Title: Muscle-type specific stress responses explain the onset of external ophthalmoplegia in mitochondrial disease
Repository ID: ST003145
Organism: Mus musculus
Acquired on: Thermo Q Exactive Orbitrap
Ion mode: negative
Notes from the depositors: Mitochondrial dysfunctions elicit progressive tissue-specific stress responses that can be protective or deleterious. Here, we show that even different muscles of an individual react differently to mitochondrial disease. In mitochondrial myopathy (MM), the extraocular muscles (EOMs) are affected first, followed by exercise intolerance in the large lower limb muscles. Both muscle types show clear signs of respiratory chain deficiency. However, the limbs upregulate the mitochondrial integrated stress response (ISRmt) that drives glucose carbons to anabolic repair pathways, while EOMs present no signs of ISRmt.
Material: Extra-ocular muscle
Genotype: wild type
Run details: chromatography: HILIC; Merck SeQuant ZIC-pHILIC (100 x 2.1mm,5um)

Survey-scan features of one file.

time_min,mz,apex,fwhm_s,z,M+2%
2.74,183.103,2.9e6,16,1,-
2.74,260.223,5.9e5,14,-,-
2.74,195.066,4.6e5,12,-,-
2.76,179.071,3.2e6,9,1,-
2.76,172.098,6.0e5,13,-,-
2.76,158.127,4.6e5,5,-,-
2.78,300.182,1.6e6,9,-,-
2.78,206.057,1.1e6,8,-,-
2.78,88.041,5.7e5,13,-,-
2.78,155.108,3.4e5,10,-,-
2.78,182.046,2.9e5,6,-,-
2.80,189.113,3.4e5,8,-,-
2.82,61.006,6.4e6,7,-,-
2.82,115.077,4.9e6,8,1,-
2.82,145.087,8.6e5,20,-,-
2.82,188.952,4.5e5,6,-,-
2.82,165.056,3.3e5,9,-,-
2.84,60.981,5.5e6,6,-,-
2.84,129.056,3.1e6,20,-,-
2.84,112.986,1.2e6,7,-,-
2.84,157.105,8.6e5,17,-,-
2.84,177.056,8.5e5,8,-,-
2.84,145.123,8.5e5,8,-,-
2.84,183.066,2.6e5,8,-,-
2.86,61.005,6.7e6,3,-,-
2.86,169.123,5.6e5,16,-,-
2.86,299.187,4.8e5,8,-,-
2.86,164.978,3.2e5,6,-,-
2.88,173.118,1.9e6,6,-,-
2.88,128.586,1.7e6,5,-,-
2.88,187.098,1.4e6,12,-,-
2.88,60.998,1.3e6,10,-,-
2.88,232.192,1.0e6,7,-,-
2.88,407.280,8.5e5,7,-,-
2.88,254.116,8.4e5,7,-,-
2.88,217.108,6.3e5,10,-,-
2.88,120.067,4.2e5,6,-,-
2.88,202.109,4.2e5,5,-,-
2.88,163.061,3.8e5,12,-,-
2.90,157.087,6.1e6,6,1,-
2.90,243.160,4.5e6,6,1,-
2.90,185.082,4.2e6,6,-,-
2.90,199.098,4.2e6,15,-,-
2.90,190.145,3.5e6,7,-,-
2.90,257.176,3.3e6,6,1,-
2.90,169.087,3.0e6,6,-,-
2.90,229.145,2.4e6,6,-,-
2.90,172.991,2.4e6,14,-,-
2.90,159.103,2.1e6,7,-,-
2.90,131.071,2.1e6,6,-,-
2.90,181.087,2.0e6,7,-,-
2.90,186.114,1.9e6,6,-,-
2.90,150.097,1.6e6,6,-,-
2.90,143.090,1.3e6,6,-,-
2.90,287.186,1.2e6,6,-,-
2.90,136.082,1.1e6,6,-,-
2.90,237.124,1.0e6,9,-,-
2.90,301.202,9.2e5,7,-,-
2.90,173.082,8.3e5,6,-,-
2.90,142.082,6.5e5,5,-,-
2.90,201.077,6.4e5,7,-,-
2.90,168.030,6.0e5,5,-,-
2.90,241.144,5.9e5,5,-,-
2.90,213.078,5.7e5,19,-,-
2.90,259.155,5.4e5,6,-,-
2.90,167.071,4.9e5,14,-,-
2.90,130.087,4.8e5,29,-,-
2.90,155.071,4.6e5,9,-,-
2.90,125.061,3.5e5,12,-,-
2.90,137.024,3.3e5,8,-,-
2.90,227.165,2.9e5,7,-,-
2.90,283.137,2.5e5,6,-,-
2.92,60.981,6.4e6,5,-,-
2.92,151.040,5.6e6,6,1,-
2.92,143.071,4.8e6,6,-,-
2.92,61.006,4.7e6,5,-,-
2.92,171.066,2.5e6,6,-,-
2.92,114.069,1.6e6,6,-,-
2.92,273.171,1.4e6,6,-,-
2.92,264.137,1.3e6,5,-,-
2.92,178.051,1.3e6,5,-,-
2.92,161.118,1.2e6,7,-,-
2.92,121.578,1.1e6,6,-,-
2.92,190.054,9.5e5,5,-,-
2.92,115.040,6.7e5,8,-,-
2.92,127.077,6.4e5,8,-,-
2.92,215.093,5.2e5,22,-,-
2.92,271.155,4.8e5,6,-,-
2.92,159.066,3.7e5,5,-,-
2.92,145.051,2.5e5,5,-,-
2.94,93.035,2.4e5,10,-,-
2.95,117.056,8.8e5,15,-,-
2.97,61.006,5.5e6,9,-,-
2.97,84.009,7.1e5,73,-,-
2.97,241.073,3.4e5,26,-,-
2.99,91.649,1.8e5,5,-,-
3.01,182.979,2.2e6,42,-,-
3.05,117.020,2.0e5,17,-,-
3.07,121.030,6.4e6,12,1,-
3.07,57.034,2.7e5,15,-,-
3.11,149.001,3.7e6,47,-,-
3.11,159.066,2.5e5,6,-,-
3.13,300.182,2.8e5,14,-,-
3.17,169.098,3.1e5,24,-,-
3.17,60.968,2.7e5,35,-,-
3.19,60.998,2.1e6,16,-,-
3.19,147.066,3.4e5,17,-,-
3.21,60.021,3.8e5,41,-,-
3.23,60.981,4.9e6,7,-,-
3.23,166.054,1.5e6,49,-,-
3.23,253.217,2.7e5,17,-,-
3.26,103.040,2.5e5,10,-,-
3.28,213.078,2.9e5,37,-,-
3.28,199.170,2.1e5,13,-,-
3.30,218.103,7.7e5,14,-,-
3.30,133.051,2.2e5,14,-,-
3.32,156.013,3.9e5,35,-,-
3.32,102.056,2.6e5,15,-,-
3.34,60.981,5.2e6,8,-,-
3.34,60.998,1.5e6,15,-,-
3.34,194.943,5.4e5,29,-,-
3.36,61.005,6.5e6,10,-,-
3.36,89.025,4.9e6,23,-,-
3.36,59.997,3.8e5,44,-,-
3.36,93.035,1.7e5,9,-,-
3.38,181.087,3.0e5,10,-,-
3.42,187.098,2.8e5,16,-,-
3.42,90.028,2.3e5,8,-,-
3.44,228.205,2.7e5,13,-,-
3.44,201.113,2.3e5,7,-,-
3.44,91.649,2.0e5,27,-,-
3.48,61.006,5.8e6,8,-,-
3.48,188.986,1.5e6,22,-,-
3.56,75.026,1.7e6,20,-,-
3.57,61.006,5.6e6,5,-,-
3.57,311.296,3.9e5,21,-,-
3.59,57.034,3.4e5,26,-,-
3.61,179.012,8.7e5,33,-,-
3.63,133.051,3.5e5,23,-,-
3.63,86.025,3.0e5,36,-,-
3.63,102.056,2.2e5,20,-,-
3.63,90.028,2.0e5,8,-,-
3.65,75.007,2.3e6,10,-,-
3.65,91.040,5.3e5,49,-,-
3.65,76.014,3.0e5,22,-,-
3.67,158.925,3.1e5,20,-,-
3.67,59.997,1.9e5,29,-,-
3.69,74.992,1.8e6,16,-,-
3.71,145.087,2.2e5,6,-,-
3.73,89.061,2.0e6,45,-,-
3.73,218.103,3.4e5,12,-,-
3.73,72.009,2.4e5,29,-,-
3.77,61.006,5.0e6,7,-,-
3.77,121.041,3.2e6,16,-,-
3.77,60.990,2.2e6,7,-,-
3.77,59.985,6.8e5,51,-,-
3.77,171.103,2.8e5,9,-,-
3.79,60.988,1.1e6,7,-,-
3.81,93.035,1.5e5,19,-,-
3.83,75.016,4.2e5,10,-,-
3.85,60.988,1.4e6,19,-,-
3.87,60.988,1.3e6,15,-,-
3.89,61.006,4.9e6,7,-,-
3.89,75.026,1.6e6,18,-,-
3.89,187.098,1.9e5,9,-,-
3.90,203.002,2.7e5,18,-,-
3.92,116.072,3.0e5,68,-,-
3.94,171.139,2.0e5,16,-,-
3.94,236.990,1.6e5,6,-,-
3.96,75.015,4.2e5,12,-,-
3.98,75.011,1.2e6,9,-,-
4.00,60.998,1.0e6,9,-,-
4.00,165.041,3.3e5,23,-,-
4.00,129.092,2.1e5,15,-,-
4.04,62.997,5.0e6,15,-,-
4.04,239.060,2.5e5,30,-,-
4.06,239.140,3.1e5,22,-,-
4.08,61.006,4.8e6,7,-,-
4.10,265.147,1.9e5,12,-,-
4.14,178.018,4.2e5,10,-,-
4.14,199.170,2.3e5,20,-,-
4.18,91.022,2.4e6,16,-,-
4.18,173.118,1.8e5,14,-,-
4.20,241.073,1.5e6,8,-,-
4.20,154.087,3.1e5,24,-,-
4.22,150.097,2.4e6,6,2,-
4.22,237.124,1.9e6,7,-,-
4.22,142.082,1.9e6,5,-,-
4.22,185.082,1.5e6,6,-,-
4.22,135.074,1.5e6,6,-,-
4.22,135.092,1.2e6,5,-,-
4.22,144.067,1.1e6,5,-,-
4.22,407.280,1.1e6,5,1,-
4.22,171.103,8.2e5,6,-,-
4.22,157.087,7.2e5,6,-,-
4.22,114.937,7.2e5,8,-,-
4.22,245.151,6.6e5,3,-,-
4.22,201.077,6.5e5,6,-,-
4.22,168.964,5.9e5,10,-,-
4.22,183.103,5.6e5,6,-,-
4.22,237.091,4.7e5,5,-,-
4.22,181.087,4.4e5,5,-,-
4.22,294.029,4.4e5,5,-,-
4.22,271.191,4.1e5,6,-,-
4.22,333.156,4.0e5,5,-,-
4.22,299.187,3.2e5,6,-,-
4.22,101.025,3.1e5,10,-,-
4.22,231.087,2.6e5,6,-,-
4.22,251.104,2.6e5,5,-,-
4.22,123.902,1.8e5,6,-,-
4.24,243.160,6.8e6,5,1,-
4.24,143.071,6.5e6,6,1,-
4.24,178.051,5.7e6,5,-,-
4.24,61.006,5.3e6,5,-,-
4.24,171.066,5.1e6,5,-,-
4.24,186.114,5.1e6,5,1,-
4.24,128.933,4.0e6,5,-,-
4.24,157.051,3.6e6,6,-,-
4.24,257.176,3.1e6,5,-,-
4.24,159.103,2.7e6,6,-,-
4.24,143.090,2.6e6,5,-,-
4.24,145.087,2.6e6,5,-,-
4.24,133.087,2.6e6,5,-,-
4.24,124.991,2.5e6,5,-,-
4.24,188.072,2.3e6,5,-,-
4.24,121.578,2.1e6,6,-,-
4.24,190.054,2.0e6,5,-,-
4.24,174.023,1.8e6,5,1,-
4.24,287.186,1.6e6,5,-,-
4.24,99.009,1.4e6,6,-,-
4.24,60.998,1.4e6,10,-,-
4.24,87.045,1.4e6,5,-,-
4.24,127.077,1.4e6,6,-,-
4.24,301.202,1.2e6,5,-,-
4.24,128.586,1.2e6,6,-,-
4.24,157.105,1.2e6,5,-,-
4.24,131.071,1.2e6,6,-,-
4.24,201.113,1.2e6,6,-,-
4.24,199.098,1.1e6,6,-,-
4.24,82.946,1.1e6,3,-,-
4.24,146.028,1.1e6,5,-,-
4.24,136.082,1.1e6,6,-,-
4.24,113.061,1.1e6,6,-,-
4.24,227.140,1.0e6,5,-,-
4.24,131.035,1.0e6,5,-,-
4.24,176.039,9.9e5,5,-,-
4.24,187.098,9.9e5,6,-,-
4.24,77.040,9.7e5,5,-,-
4.24,134.047,9.5e5,6,-,-
4.24,122.038,9.3e5,6,-,-
4.24,208.074,9.2e5,5,-,-
4.24,273.171,9.0e5,6,-,-
4.24,159.066,9.0e5,5,-,-
4.24,149.090,8.9e5,6,-,-
4.24,285.171,8.2e5,5,-,-
4.24,233.103,8.1e5,6,-,-
4.24,133.992,7.8e5,6,-,-
4.24,271.155,7.5e5,6,-,-
4.24,101.061,7.4e5,23,-,-
4.24,173.082,7.4e5,5,-,-
4.24,84.943,7.1e5,5,-,-
4.24,145.051,7.0e5,8,-,-
4.24,215.092,6.9e5,6,-,-
4.24,147.066,6.5e5,7,-,-
4.24,173.046,6.4e5,9,-,-
4.24,263.106,6.3e5,5,-,-
4.24,130.930,6.0e5,5,-,-
4.24,143.591,5.8e5,5,-,-
4.24,203.092,5.6e5,6,-,-
4.24,133.051,5.4e5,8,-,-
4.24,188.093,5.0e5,5,-,-
4.24,217.108,4.4e5,6,-,-
4.24,172.111,4.4e5,5,-,-
4.24,127.040,4.3e5,6,-,-
4.24,187.061,4.2e5,9,-,-
4.24,71.014,4.0e5,8,-,-
4.24,241.144,3.9e5,5,-,-
4.24,217.119,3.6e5,12,-,-
4.24,227.129,3.2e5,6,-,-
4.24,175.061,3.2e5,8,-,-
4.24,187.109,3.2e5,6,-,-
4.24,202.108,3.2e5,5,-,-
4.24,141.092,2.8e5,7,-,-
4.24,324.058,2.6e5,7,-,-
4.24,227.165,2.4e5,5,-,-
4.24,177.023,2.4e5,5,-,-
4.24,113.025,1.9e5,7,-,-
4.25,212.990,6.3e6,6,-,-
4.25,129.019,2.9e6,30,-,-
4.25,125.036,2.2e6,6,-,-
4.25,85.030,9.6e5,12,-,-
4.25,73.030,7.3e5,8,-,-
4.25,111.009,6.4e5,6,-,-
4.25,241.083,4.7e5,6,-,-
4.25,75.045,4.2e5,6,-,-
4.25,203.129,2.2e5,6,-,-
4.27,61.006,5.3e6,7,-,-
4.29,67.030,5.3e6,5,-,-
4.29,114.069,3.1e6,9,-,-
4.29,175.072,2.7e6,8,-,-
4.29,137.036,6.6e5,7,-,-
4.31,229.145,3.6e6,8,1,-
4.31,114.571,6.1e5,8,-,-
4.31,254.698,3.9e5,23,-,-
4.31,207.087,3.2e5,9,-,-
4.31,60.007,2.2e5,6,-,-
4.31,58.030,2.0e5,5,-,-
4.33,192.034,1.2e6,13,-,-
4.33,151.051,8.3e5,7,-,-
4.33,275.088,3.1e5,8,-,-
4.33,145.014,2.9e5,10,-,-
4.33,126.953,2.8e5,12,-,-
4.35,60.021,3.1e5,90,-,-
4.35,91.649,1.8e5,9,-,-
4.35,114.056,1.3e5,8,-,-
4.37,119.072,3.4e6,13,-,-
4.39,259.155,4.6e5,10,-,-
4.41,162.023,5.0e5,14,-,-
4.41,98.026,1.5e5,9,-,-
4.43,113.036,4.8e5,9,-,-
4.43,172.098,3.6e5,10,-,-
4.43,102.056,2.7e5,36,-,-
4.45,115.040,4.0e6,10,-,-
4.45,103.040,2.8e6,12,-,-
4.45,199.170,2.2e5,12,-,-
4.47,60.988,1.7e6,10,-,-
4.47,60.998,1.5e6,12,-,-
4.47,197.059,1.2e6,13,-,-
4.49,159.030,4.1e5,7,-,-
4.51,116.044,3.0e5,14,-,-
4.51,249.090,2.8e5,8,-,-
4.53,123.902,2.5e5,13,-,-
4.53,99.009,1.6e5,7,-,-
4.54,204.067,5.6e5,12,-,-
4.56,87.009,4.0e6,7,-,-
4.56,353.146,1.1e6,11,-,-
4.56,128.066,2.9e5,18,-,-
4.56,151.040,2.0e5,8,-,-
4.56,100.986,1.5e5,7,-,-
4.58,121.041,3.8e6,16,-,-
4.58,212.002,2.9e6,13,1,-
4.58,325.108,3.0e5,16,-,-
4.58,120.075,2.7e5,17,-,-
4.60,212.953,4.5e5,13,-,-
4.62,143.071,2.1e5,13,-,-
4.64,57.975,1.4e6,8,-,-
4.64,143.035,4.5e5,19,-,-
4.64,257.139,2.9e5,14,-,-
4.66,99.046,9.1e5,14,-,-
4.66,199.098,2.3e5,14,-,-
4.68,187.061,3.7e5,15,-,-
4.68,227.129,2.6e5,13,-,-
4.68,72.009,2.0e5,13,-,-
4.68,199.171,1.9e5,13,-,-
4.72,60.980,6.1e6,5,-,-
4.72,61.005,5.5e6,5,-,-
4.76,131.071,6.4e5,21,-,-
4.78,309.113,2.7e5,11,-,-
4.78,146.082,2.4e5,13,-,-
4.80,285.271,3.0e5,44,-,-
4.80,62.013,2.7e5,42,-,-
4.80,168.964,2.6e5,12,-,-
4.82,438.218,2.8e5,16,-,-
4.82,86.025,2.3e5,62,-,-
4.84,61.018,3.0e5,87,-,-
4.86,116.072,2.6e5,21,-,-
4.88,60.980,6.5e6,20,-,-
4.88,102.056,1.8e5,8,-,-
4.90,145.051,1.2e6,20,-,-
4.90,132.012,3.0e5,18,-,-
4.90,281.099,2.5e5,25,-,-
4.91,61.006,6.0e6,9,-,-
4.91,437.214,1.0e6,19,-,-
4.91,426.287,9.9e5,26,-,-
4.93,110.976,2.9e6,14,-,-
4.93,330.087,6.4e5,10,-,-
4.93,284.992,2.5e5,10,-,-
4.93,187.098,1.8e5,9,-,-
4.93,143.071,1.6e5,8,-,-
4.95,60.988,1.3e6,15,-,-
4.95,153.019,2.2e5,17,-,-
4.97,111.020,5.1e6,5,-,-
4.99,80.965,6.0e5,52,-,-
4.99,72.009,2.1e5,13,-,-
4.99,169.098,2.0e5,23,-,-
4.99,123.902,1.6e5,13,-,-
5.01,61.006,6.6e6,7,-,-
5.01,60.988,2.0e6,10,-,-
5.01,60.997,1.6e6,6,-,-
5.03,107.061,6.6e5,26,-,-
5.05,427.290,2.9e5,24,-,-
5.07,215.129,1.1e6,27,-,-
5.09,189.004,3.4e5,48,-,-
5.11,130.051,5.5e5,29,-,-
5.11,117.020,4.7e5,29,-,-
5.11,159.066,2.3e5,15,-,-
5.13,61.005,6.5e6,8,-,-
5.15,129.019,3.1e6,34,-,-
5.15,157.087,2.1e5,9,-,-
5.15,99.009,1.8e5,12,-,-
